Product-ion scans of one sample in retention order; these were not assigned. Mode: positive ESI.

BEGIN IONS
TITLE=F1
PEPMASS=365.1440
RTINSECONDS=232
137.0546 69
167.0718 48
173.1309 72
191.0659 76
195.0966 69
207.0058 69
250.0386 90
255.0241 83
268.1490 69
292.1599 69
304.2339 93
346.1933 66
349.2059 83
354.6939 66
363.1669 83
363.2051 100
END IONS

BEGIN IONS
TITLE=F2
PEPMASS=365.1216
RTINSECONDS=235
135.0863 62
155.1048 73
157.1169 76
167.0840 68
197.1378 59
215.0955 65
243.0862 56
264.1013 59
273.1894 76
274.1695 71
336.8901 56
337.6532 59
341.6691 71
343.1517 59
363.1754 50
363.2103 100
363.3088 56
END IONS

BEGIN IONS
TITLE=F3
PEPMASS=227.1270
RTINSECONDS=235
105.0338 7
109.1006 4
110.9745 7
121.0694 6
129.9801 5
136.0956 7
149.0582 14
154.0444 7
158.9590 6
173.1098 5
181.9531 6
184.0899 7
186.9508 6
191.1373 6
197.0787 6
211.0615 6
225.1454 6
227.1255 100
END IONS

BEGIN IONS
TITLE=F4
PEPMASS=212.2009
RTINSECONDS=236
99.0466 5
101.0551 6
107.0905 6
111.0415 6
119.0847 5
129.0570 8
133.1089 6
135.1144 12
139.0033 6
143.9932 5
149.0585 12
151.1220 5
155.1434 5
175.1474 9
179.1360 5
193.1574 5
206.1170 6
212.1992 100
END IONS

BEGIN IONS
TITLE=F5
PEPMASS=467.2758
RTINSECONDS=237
93.0461 9
121.0386 8
123.0462 7
133.0880 7
146.0955 7
156.0745 7
163.0609 7
170.1692 7
227.1238 31
241.0848 7
261.1082 48
262.1119 11
281.1563 7
302.7099 7
449.2581 9
451.1918 7
465.1465 9
467.2746 100
END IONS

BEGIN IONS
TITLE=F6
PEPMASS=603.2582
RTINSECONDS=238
126.0950 8
128.0538 7
153.0909 8
185.1299 7
257.8415 8
261.1115 20
262.1099 10
314.1902 7
347.2296 8
363.1708 9
364.2036 7
365.1360 100
365.1857 9
366.1422 18
458.1059 9
474.2846 8
587.3231 8
600.4775 8
END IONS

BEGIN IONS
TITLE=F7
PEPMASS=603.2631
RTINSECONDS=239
133.0994 13
168.0929 7
252.9454 7
261.1103 29
261.1531 6
262.1115 9
279.0765 6
281.1263 6
310.7005 6
335.2462 8
364.1656 6
365.1346 100
366.1382 23
385.1133 6
409.2165 6
421.3180 6
447.1551 6
482.2981 6
END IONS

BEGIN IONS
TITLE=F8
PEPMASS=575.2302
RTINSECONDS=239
102.0589 7
144.0600 8
199.1140 8
209.1336 7
217.1384 9
232.1308 8
261.1089 37
262.1116 8
335.2224 9
336.0549 7
337.1031 100
338.1100 12
340.0698 10
419.2515 8
423.1932 8
448.2572 8
475.1640 8
556.3844 8
END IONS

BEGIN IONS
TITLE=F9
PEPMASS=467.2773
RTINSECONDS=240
118.0909 11
121.0397 23
126.0884 9
176.1153 11
223.0612 9
227.1279 20
228.1315 16
233.0921 13
261.1110 49
283.2471 9
292.0681 9
295.0487 9
314.0811 9
323.1624 9
403.2691 9
431.2519 13
465.2602 16
467.2746 100
END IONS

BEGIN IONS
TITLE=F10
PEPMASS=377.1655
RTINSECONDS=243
105.0350 4
124.0451 5
125.1080 4
133.1041 4
154.0688 4
160.9899 10
170.9689 4
176.0204 4
179.0011 6
197.0126 6
197.0828 10
258.1018 100
259.1042 7
260.1007 6
277.0750 6
295.0850 11
297.0758 4
352.0478 4
END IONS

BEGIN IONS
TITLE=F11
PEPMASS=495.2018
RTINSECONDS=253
87.9551 8
101.0811 8
133.0835 7
145.0641 8
149.0542 7
149.0906 7
173.0864 8
259.0956 100
260.0934 10
261.1087 45
311.2337 7
359.1600 9
377.1375 8
436.1170 7
476.3137 7
482.3029 8
492.2542 7
493.2928 23
END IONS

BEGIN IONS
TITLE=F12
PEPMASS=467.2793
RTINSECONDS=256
93.0442 5
121.0401 8
183.0986 6
209.0848 5
226.0135 5
245.1520 5
261.1082 5
292.1564 5
329.0432 5
341.2246 6
365.0656 6
375.1130 5
409.6632 6
429.0334 5
449.2639 11
450.2695 6
465.2675 11
467.2755 100
END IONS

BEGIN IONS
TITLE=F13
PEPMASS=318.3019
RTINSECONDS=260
95.0513 7
99.0783 7
105.0328 12
108.0453 7
117.0154 7
141.0974 8
145.1024 7
195.1355 8
201.0480 8
227.1029 8
234.0646 7
238.0693 7
238.1552 8
278.1311 11
299.0855 7
301.2211 8
316.2873 8
318.2980 100
END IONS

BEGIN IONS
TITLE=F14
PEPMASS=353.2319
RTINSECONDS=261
98.0834 7
131.0433 7
139.0785 6
140.0461 6
141.1164 7
150.1412 7
182.1235 6
189.0858 9
191.1100 6
195.0939 6
251.0521 7
277.1837 6
291.1822 7
329.0904 7
351.1735 19
351.2117 89
351.2724 7
353.2273 100
END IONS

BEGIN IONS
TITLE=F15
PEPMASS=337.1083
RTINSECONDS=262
110.0696 7
129.0662 8
131.0524 10
151.0953 8
152.0327 7
155.0654 9
166.0604 7
170.0371 7
193.1202 7
238.1153 10
251.0609 7
260.1135 11
269.2606 7
290.1958 7
297.1769 9
326.0929 7
335.3268 8
337.1060 100
END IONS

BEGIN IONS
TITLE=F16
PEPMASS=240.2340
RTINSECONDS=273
105.0339 7
123.0816 3
163.0734 14
183.1748 2
200.1413 3
206.0458 2
212.1983 3
218.1183 2
219.1178 3
240.2324 100
END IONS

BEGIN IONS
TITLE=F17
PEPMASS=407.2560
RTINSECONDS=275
93.0432 8
121.0398 9
139.0493 16
152.9999 8
157.0995 9
179.0083 8
185.0758 8
250.1485 8
306.1302 8
314.1867 8
320.1529 11
363.2027 8
365.0427 9
390.2414 15
391.2554 13
405.1446 9
405.2302 11
407.2541 100
END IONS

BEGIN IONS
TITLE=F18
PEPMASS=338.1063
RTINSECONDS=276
129.0684 30
149.0566 27
169.9826 24
200.1019 26
220.0664 23
226.0854 28
277.0975 25
283.1335 23
291.1057 18
305.1641 24
321.1571 30
338.1084 100
END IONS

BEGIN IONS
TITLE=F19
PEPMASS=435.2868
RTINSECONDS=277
107.0454 7
121.0409 22
134.9756 7
191.0689 8
205.8862 7
227.1246 13
229.1369 10
231.1417 7
233.1112 6
245.1399 6
310.1545 6
341.2250 7
346.2010 7
355.1887 7
363.1350 7
399.2364 17
405.6696 7
435.2820 100
END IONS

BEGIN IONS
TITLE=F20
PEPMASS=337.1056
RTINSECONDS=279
97.8689 6
109.0977 6
120.0805 6
143.9933 6
147.0777 6
157.0797 6
187.0721 6
191.1128 6
222.1447 7
251.2411 6
257.9568 6
291.1957 6
295.1104 6
319.1117 7
321.0894 6
334.2754 7
335.2195 43
337.1032 100
END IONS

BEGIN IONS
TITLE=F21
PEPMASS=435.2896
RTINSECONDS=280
90.9485 3
93.0436 3
121.0391 11
133.0812 2
139.0505 11
147.1211 3
227.1299 3
245.1397 4
320.8757 2
325.1923 2
359.2769 2
367.1885 2
392.0308 2
392.2946 3
417.2537 3
418.2766 6
433.2277 3
435.2844 100
END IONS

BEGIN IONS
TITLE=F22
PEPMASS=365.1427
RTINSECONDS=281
95.0823 100
105.0298 73
105.0735 81
121.1022 73
141.0926 85
155.0876 77
156.0820 81
185.1165 88
291.1888 73
327.0807 85
333.2074 92
347.2261 96
363.2028 81
363.2436 65
END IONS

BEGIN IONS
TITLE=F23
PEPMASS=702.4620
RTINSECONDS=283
97.0975 8
112.0748 8
129.1000 8
177.1063 8
205.1194 9
236.2262 10
248.1341 13
250.2528 11
260.2384 10
278.2441 15
280.2628 32
281.2648 13
298.2776 28
316.2829 100
317.2845 34
365.1418 9
539.0626 9
581.8727 8
END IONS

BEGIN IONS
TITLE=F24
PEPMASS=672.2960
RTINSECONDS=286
109.1040 6
152.1088 8
228.1290 8
233.1076 7
235.0849 7
329.1952 9
391.2050 8
414.7459 9
448.1277 7
464.0194 7
468.1142 7
554.5909 7
603.3633 7
637.1827 7
650.4348 7
651.3021 7
663.3931 7
672.2917 100
END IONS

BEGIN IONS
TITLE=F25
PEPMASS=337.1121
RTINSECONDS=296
91.0529 36
147.1091 53
163.1492 26
171.1043 38
196.1366 43
205.0909 47
211.1426 38
212.0941 36
219.1384 49
257.9760 53
267.0337 43
279.1599 45
294.0594 43
321.1572 36
335.2166 100
END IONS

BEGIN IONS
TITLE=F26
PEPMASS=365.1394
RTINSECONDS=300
107.0885 4
141.1124 5
178.9579 5
188.1477 4
210.1125 6
211.0675 5
265.1720 4
267.1051 4
327.2319 5
332.2646 4
340.6668 4
341.1955 4
341.9377 5
362.0218 5
362.2942 4
363.2254 3
365.1357 100
END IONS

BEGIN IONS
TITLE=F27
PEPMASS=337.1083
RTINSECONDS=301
90.0256 6
108.0886 6
150.1338 6
156.0273 6
158.0054 6
186.1892 6
195.0937 6
290.0905 7
296.1049 6
305.1605 6
335.2180 19
335.2791 6
337.1039 100
END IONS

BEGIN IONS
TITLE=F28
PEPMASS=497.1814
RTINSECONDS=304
108.0597 9
118.0866 8
167.1046 8
197.0480 10
197.1345 9
221.1204 9
245.0648 9
261.1095 12
295.1887 8
302.1532 8
338.1064 8
365.1263 9
377.0986 10
401.7941 9
445.2947 9
478.3288 8
480.4052 9
497.1758 100
END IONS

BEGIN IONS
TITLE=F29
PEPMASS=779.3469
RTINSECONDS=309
268.2640 25
269.2801 5
309.1992 6
343.2625 5
357.1959 5
365.1335 13
366.1398 7
371.3273 9
398.2434 6
437.1955 100
438.1950 33
439.1977 11
488.2242 5
521.2192 5
547.8221 6
599.3241 6
639.3117 7
718.5541 5
END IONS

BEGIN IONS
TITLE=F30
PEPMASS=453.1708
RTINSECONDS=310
119.0848 8
127.1085 7
142.0768 7
201.1269 8
205.1706 7
207.1431 7
217.1796 9
243.1143 9
277.1505 7
293.1937 5
335.2065 7
388.3039 8
393.3230 8
407.3368 10
417.2596 7
437.2512 7
451.3011 7
453.1675 100
END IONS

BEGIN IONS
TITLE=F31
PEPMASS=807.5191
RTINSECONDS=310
107.0844 6
109.1039 7
119.0866 7
137.0996 6
268.2604 32
268.2911 6
290.2451 8
335.3046 12
336.3045 6
393.3091 100
394.3211 11
395.1375 6
397.2002 7
415.2152 10
437.1928 18
438.1779 9
586.7408 6
664.8629 6
END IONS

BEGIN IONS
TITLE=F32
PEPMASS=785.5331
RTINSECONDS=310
173.0916 5
250.1581 5
268.2622 100
269.2671 33
270.2744 7
295.1273 5
325.1384 5
369.3136 5
371.3272 91
371.3741 6
372.3266 22
373.3351 7
436.3329 5
438.1846 8
439.1977 9
452.3162 4
469.8617 5
782.3652 5
END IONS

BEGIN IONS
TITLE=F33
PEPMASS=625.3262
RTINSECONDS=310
109.0976 3
125.0972 4
155.0901 3
161.0868 4
197.1179 3
233.1529 4
245.0961 4
265.1623 3
286.1425 4
293.0646 3
324.2321 3
337.1124 3
398.2330 3
416.2327 9
420.2213 3
569.3182 4
585.5856 4
625.3187 100
END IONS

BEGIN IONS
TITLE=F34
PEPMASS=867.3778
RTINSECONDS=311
127.0413 4
137.0786 4
159.1195 5
166.0552 4
177.0560 4
241.1436 5
268.2715 6
297.1768 5
340.2083 4
404.7888 4
437.1970 13
449.2921 4
450.2549 4
453.1667 100
454.1715 37
455.1653 23
463.2355 5
509.3184 4
END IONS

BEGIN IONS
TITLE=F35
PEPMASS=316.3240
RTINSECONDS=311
95.0862 6
105.0352 3
106.0861 4
119.0891 4
125.1036 3
149.0596 39
150.0643 3
153.0900 3
188.1150 3
191.0495 3
199.1525 3
203.9337 3
229.0666 3
239.1595 3
255.9648 3
259.1299 3
293.1157 4
316.3205 100
END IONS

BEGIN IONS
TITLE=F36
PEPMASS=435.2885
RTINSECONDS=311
95.0862 6
107.0871 14
119.0861 11
120.0884 5
121.0396 17
122.0361 5
128.0630 6
136.0795 7
141.1203 6
147.0646 6
300.1041 6
303.0907 5
370.8780 6
415.2112 6
416.2138 7
417.2715 15
418.2802 6
435.2834 100
END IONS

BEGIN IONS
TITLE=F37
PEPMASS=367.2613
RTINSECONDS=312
121.0651 6
135.1111 6
136.0934 6
143.9861 6
156.9476 7
159.0738 16
167.0533 6
173.0969 7
180.0847 6
183.0987 6
190.0505 7
247.2016 7
273.2652 7
304.7058 8
329.2021 6
345.7534 8
365.1348 100
365.1968 8
END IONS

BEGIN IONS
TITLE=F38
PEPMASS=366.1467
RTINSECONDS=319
112.9922 79
180.0953 96
220.1312 96
299.1988 100
319.1151 100
324.0923 79
346.7336 92
348.2197 92
364.2531 96
END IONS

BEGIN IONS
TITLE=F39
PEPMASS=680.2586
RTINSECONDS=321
105.0308 8
115.0899 9
149.0569 14
195.1216 8
221.1087 8
267.0953 8
337.1036 49
338.1052 11
339.1001 10
342.0515 10
362.1920 8
365.1354 100
366.1382 42
367.1430 11
470.6507 8
485.0445 10
524.4650 8
580.1520 11
END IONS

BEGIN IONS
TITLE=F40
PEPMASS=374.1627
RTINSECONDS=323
105.0336 42
106.0336 8
117.0670 4
145.1024 4
149.0589 100
150.0617 31
233.1226 4
254.2406 6
268.2599 4
286.0078 5
293.2144 4
353.3175 4
372.1964 4
372.3474 5
END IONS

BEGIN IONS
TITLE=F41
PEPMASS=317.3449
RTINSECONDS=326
105.0332 17
121.1044 4
123.1124 6
147.1180 7
149.0591 100
150.0634 15
155.1049 4
157.1270 5
167.1535 4
179.1821 4
221.2211 5
245.2224 6
263.2342 10
264.2305 4
281.2436 5
295.1478 4
299.1404 5
299.2518 5
END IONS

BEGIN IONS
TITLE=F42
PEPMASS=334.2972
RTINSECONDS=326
105.0331 23
106.0404 4
107.0370 3
125.0925 4
135.1210 3
139.1206 3
143.0667 3
149.0595 100
150.0622 20
165.1137 3
207.0430 3
235.2370 3
251.1968 3
264.1111 4
281.2500 8
304.1888 3
318.7245 3
332.3154 5
END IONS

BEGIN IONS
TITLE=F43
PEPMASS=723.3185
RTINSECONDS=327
121.0935 4
205.1080 4
207.0716 4
279.1200 4
296.8445 5
335.2086 6
337.1024 100
338.1084 27
339.2534 12
340.2499 6
340.9642 5
345.2100 11
409.1931 13
572.3822 4
585.2909 5
645.3003 4
675.1761 5
685.3732 4
END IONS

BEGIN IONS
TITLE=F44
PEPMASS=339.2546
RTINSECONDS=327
105.0308 3
159.9742 3
163.0788 3
189.0269 3
203.1112 3
204.0444 3
210.1010 3
211.0964 3
226.8873 4
265.2303 3
280.2672 3
321.2569 3
337.1043 100
337.2266 2
END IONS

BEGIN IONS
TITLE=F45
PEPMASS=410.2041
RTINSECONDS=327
109.1039 13
113.0958 12
161.1348 15
227.1449 12
228.0510 19
232.9223 14
235.2066 11
344.2652 13
356.2834 12
359.2522 11
359.7707 12
367.1733 12
372.2456 11
385.1020 15
392.2946 13
393.2781 40
394.2796 11
410.1983 100
END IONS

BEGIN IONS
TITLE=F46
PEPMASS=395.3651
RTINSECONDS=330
95.0860 3
115.0836 3
116.0625 3
122.0164 6
145.1073 4
147.0753 4
148.0196 3
159.0785 6
177.1354 3
197.0064 3
197.2023 5
198.1856 7
239.1412 4
268.8888 3
377.3462 5
381.2782 10
382.2776 4
395.3622 100
END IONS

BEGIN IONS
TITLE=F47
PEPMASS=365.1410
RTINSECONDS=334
130.0801 100
153.1674 86
157.0399 86
180.1061 86
199.1720 64
209.1166 91
210.1155 95
215.1191 95
240.1599 86
243.0973 59
267.1150 86
269.2248 91
345.1697 95
346.2417 95
362.1809 91
END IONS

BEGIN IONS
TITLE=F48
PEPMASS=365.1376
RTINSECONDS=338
102.0891 5
107.0906 6
113.0663 4
145.0881 6
150.8851 5
199.8939 5
243.0958 4
363.1577 14
365.1365 100
END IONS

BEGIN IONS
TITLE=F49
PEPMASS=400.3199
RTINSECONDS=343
113.0715 9
119.0880 5
149.0591 5
159.0757 18
160.0759 8
192.1201 5
207.2105 7
209.1151 9
245.0775 5
275.1979 5
296.2947 100
297.2978 14
298.3063 5
305.1469 5
329.2058 5
382.2708 5
383.2897 24
384.2926 8
END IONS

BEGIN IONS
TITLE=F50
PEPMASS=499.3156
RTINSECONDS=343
105.0675 61
107.0865 49
131.0569 51
135.0795 56
147.0497 71
183.1364 59
189.0269 51
226.0585 49
244.1198 59
252.1385 49
266.1075 100
324.3217 49
340.1901 51
354.1888 54
435.3287 51
451.2768 49
463.2486 51
496.8594 51
END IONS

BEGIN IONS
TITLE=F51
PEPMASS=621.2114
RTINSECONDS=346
121.1002 6
169.1129 7
185.0815 6
227.1989 13
307.0930 6
331.1784 10
333.0516 10
337.1048 100
337.1810 6
338.1064 34
349.1965 6
353.1644 6
447.7319 6
474.8441 7
490.1241 6
594.8986 6
602.4484 6
609.9411 9
END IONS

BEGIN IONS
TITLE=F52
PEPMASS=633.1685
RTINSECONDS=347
105.0340 4
163.0727 8
183.1742 7
307.0925 100
308.0975 18
309.1000 6
328.0781 4
329.0906 4
337.1024 5
349.0597 68
350.0630 19
351.1398 4
365.1380 5
367.0702 4
449.0245 4
613.3553 5
630.9370 11
631.4453 18
END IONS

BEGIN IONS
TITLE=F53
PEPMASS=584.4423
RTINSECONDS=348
205.1224 14
229.2204 15
261.1070 62
296.3228 20
315.3125 14
327.0788 18
383.2085 15
388.3396 21
416.3772 25
453.2220 15
477.7428 14
492.9366 15
516.4653 19
539.8480 15
575.9241 70
576.4219 16
582.3810 17
584.4407 100
END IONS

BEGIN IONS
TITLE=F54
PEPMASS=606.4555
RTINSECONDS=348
109.0999 13
133.0837 12
245.1361 13
251.1940 13
256.8311 12
337.1053 19
355.7249 13
365.1369 25
390.8079 15
402.3689 16
438.3416 12
476.5485 14
542.8734 13
593.8858 12
597.9429 23
600.8345 13
604.1041 14
606.4490 100
END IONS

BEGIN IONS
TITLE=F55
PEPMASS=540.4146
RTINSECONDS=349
99.0863 8
234.1468 8
267.1540 9
329.1878 8
340.3562 13
341.3474 10
518.9982 12
521.0742 9
521.3521 12
528.0045 9
531.8958 100
532.3937 47
532.9080 22
533.4117 15
534.1670 8
537.5959 8
538.1122 17
540.4119 99
END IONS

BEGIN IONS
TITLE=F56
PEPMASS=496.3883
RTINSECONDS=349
238.2534 15
254.2978 14
269.7110 15
340.3527 15
375.3483 15
388.3461 15
391.9562 15
399.7249 16
411.5048 15
471.1644 15
486.7232 15
487.8711 100
488.3732 56
488.8701 20
491.4587 15
493.0378 18
493.3337 20
496.3849 71
END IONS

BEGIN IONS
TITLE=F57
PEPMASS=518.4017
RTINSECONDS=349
133.0843 27
217.1446 17
262.2180 17
300.7349 16
340.3625 17
380.2654 25
382.7142 17
410.8073 18
424.2968 21
427.2444 16
446.4035 18
509.8853 77
510.3812 66
510.8798 21
510.9892 18
515.2841 17
515.8455 18
518.4040 100
END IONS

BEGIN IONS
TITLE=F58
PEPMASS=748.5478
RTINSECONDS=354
92.0554 7
105.0337 7
133.0859 6
151.1172 11
163.0756 7
169.0688 7
177.1142 9
211.9928 7
365.1323 10
403.2853 7
404.8129 8
405.2721 10
411.1417 7
583.9559 8
731.5208 23
733.5089 10
746.4434 7
748.5410 100
END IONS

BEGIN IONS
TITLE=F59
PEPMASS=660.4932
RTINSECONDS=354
124.0762 4
133.0835 7
189.0870 5
265.1657 6
273.2443 6
288.1908 4
294.7518 5
315.7678 5
319.2396 4
365.1361 18
366.1429 9
391.6884 5
643.4590 18
644.4723 9
654.9752 13
655.4763 7
657.4174 8
660.4900 100
END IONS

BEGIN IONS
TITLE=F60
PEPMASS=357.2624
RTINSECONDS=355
105.0335 26
163.0756 100
357.2585 12
END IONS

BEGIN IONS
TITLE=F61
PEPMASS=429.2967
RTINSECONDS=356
138.0878 9
153.0836 8
159.1120 8
182.1189 15
215.0343 7
243.1576 7
259.1522 8
270.1974 8
322.2945 8
324.3161 9
326.2506 8
349.1391 8
351.2052 16
367.0093 7
367.1427 18
368.1376 12
379.2832 7
429.2903 100
END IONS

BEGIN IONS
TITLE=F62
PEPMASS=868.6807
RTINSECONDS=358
97.0700 9
150.1362 8
203.0573 10
215.1801 9
217.1151 9
263.1555 7
295.0760 9
296.3273 8
300.1694 7
322.3437 11
380.2594 11
393.2559 8
397.2679 7
481.2947 8
569.7736 9
677.3110 8
866.7766 8
868.6698 100
END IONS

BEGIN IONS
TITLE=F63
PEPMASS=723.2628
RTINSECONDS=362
105.0316 4
197.1367 4
215.0634 5
227.1357 4
247.0921 4
275.1647 4
306.1337 4
307.6662 5
365.1310 7
381.1093 100
382.1119 34
382.2044 4
383.1102 14
383.2040 4
384.1093 4
387.1293 4
447.2856 4
571.7256 4
END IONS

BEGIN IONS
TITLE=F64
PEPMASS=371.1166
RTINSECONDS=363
105.0334 100
106.0382 13
151.0090 7
163.0761 99
164.0789 24
181.0065 11
182.9804 8
183.1768 8
191.0142 12
237.0060 8
248.0025 12
253.0094 8
279.2430 8
309.0975 14
316.0328 8
359.0261 7
368.1469 20
371.1168 50
END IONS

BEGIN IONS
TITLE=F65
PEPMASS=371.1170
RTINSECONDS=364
105.0343 70
106.0365 8
133.9772 4
163.0757 100
164.0779 9
203.0148 6
206.1200 4
248.0745 5
253.0099 4
274.0018 4
283.2613 5
310.0948 8
311.3214 4
353.2768 5
368.1413 5
369.1188 9
369.1476 7
371.1137 58
END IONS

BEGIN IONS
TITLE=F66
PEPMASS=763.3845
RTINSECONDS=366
146.9823 5
203.0431 3
221.0543 4
321.1453 5
365.1355 12
366.1427 3
421.2322 100
422.2345 27
423.2345 5
437.0871 3
END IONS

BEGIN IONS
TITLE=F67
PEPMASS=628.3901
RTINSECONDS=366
105.0332 29
111.0794 5
154.0692 5
160.9935 6
163.0755 100
164.0789 11
168.9861 6
182.1288 6
235.1090 5
249.1466 5
286.3196 7
299.1164 6
341.2653 6
342.3055 6
383.2354 6
453.2850 6
456.7754 7
613.4286 7
END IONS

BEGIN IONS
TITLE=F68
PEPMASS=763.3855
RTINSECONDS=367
146.9818 2
221.0534 4
321.1420 4
365.1335 12
366.1371 2
421.2322 100
422.2343 22
423.2395 5
END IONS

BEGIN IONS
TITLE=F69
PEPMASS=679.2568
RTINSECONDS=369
105.0329 5
166.1373 6
227.2049 5
267.1247 5
279.1932 5
318.9414 5
319.1904 5
323.2092 5
337.1045 53
337.2035 7
338.1114 11
363.0857 5
365.1360 100
366.1409 22
367.1349 10
390.1359 5
454.3695 5
517.2916 6
END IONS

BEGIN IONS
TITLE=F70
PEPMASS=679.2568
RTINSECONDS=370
182.0698 5
199.1301 6
205.1678 5
233.1682 6
263.2170 5
337.1049 31
338.1098 15
339.1128 5
351.2018 6
365.1357 100
366.1371 29
367.1414 12
397.7160 6
407.2487 6
629.3771 6
663.4335 6
677.3990 8
677.4771 8
END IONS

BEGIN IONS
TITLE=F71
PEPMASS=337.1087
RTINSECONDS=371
105.0695 7
276.9022 7
318.2633 9
335.1251 99
335.2140 10
337.1063 100
END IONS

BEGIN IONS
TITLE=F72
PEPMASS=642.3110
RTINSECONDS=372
91.0543 16
149.0227 31
150.0230 4
151.0293 3
205.0850 30
206.0889 10
239.0701 9
287.0579 3
313.1430 61
314.1455 13
315.1511 3
335.1244 100
343.2205 3
488.6956 4
489.1911 4
573.1756 3
633.9661 3
634.4619 4
END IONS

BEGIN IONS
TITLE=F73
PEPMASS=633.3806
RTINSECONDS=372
91.0491 10
261.1085 13
271.0022 9
319.1579 8
319.1992 10
320.2479 10
321.2374 21
335.1264 100
335.2139 8
336.1313 34
338.0738 9
341.2381 8
398.8032 9
457.2686 9
479.8698 8
573.1825 11
611.9722 8
631.4470 14
END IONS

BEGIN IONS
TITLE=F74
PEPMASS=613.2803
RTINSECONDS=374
123.0838 10
126.9629 11
137.9599 9
210.1153 10
222.1062 10
225.1118 9
271.0840 9
295.2674 8
301.1425 32
302.1396 16
317.2143 19
335.1242 100
336.1288 37
337.1034 65
338.1048 12
450.2045 12
469.3145 9
608.4800 10
END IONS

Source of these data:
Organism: Homo sapiens
Mass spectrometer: maXis
Study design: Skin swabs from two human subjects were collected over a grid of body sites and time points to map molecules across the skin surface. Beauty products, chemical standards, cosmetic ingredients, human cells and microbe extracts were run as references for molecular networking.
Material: skin swab
Project: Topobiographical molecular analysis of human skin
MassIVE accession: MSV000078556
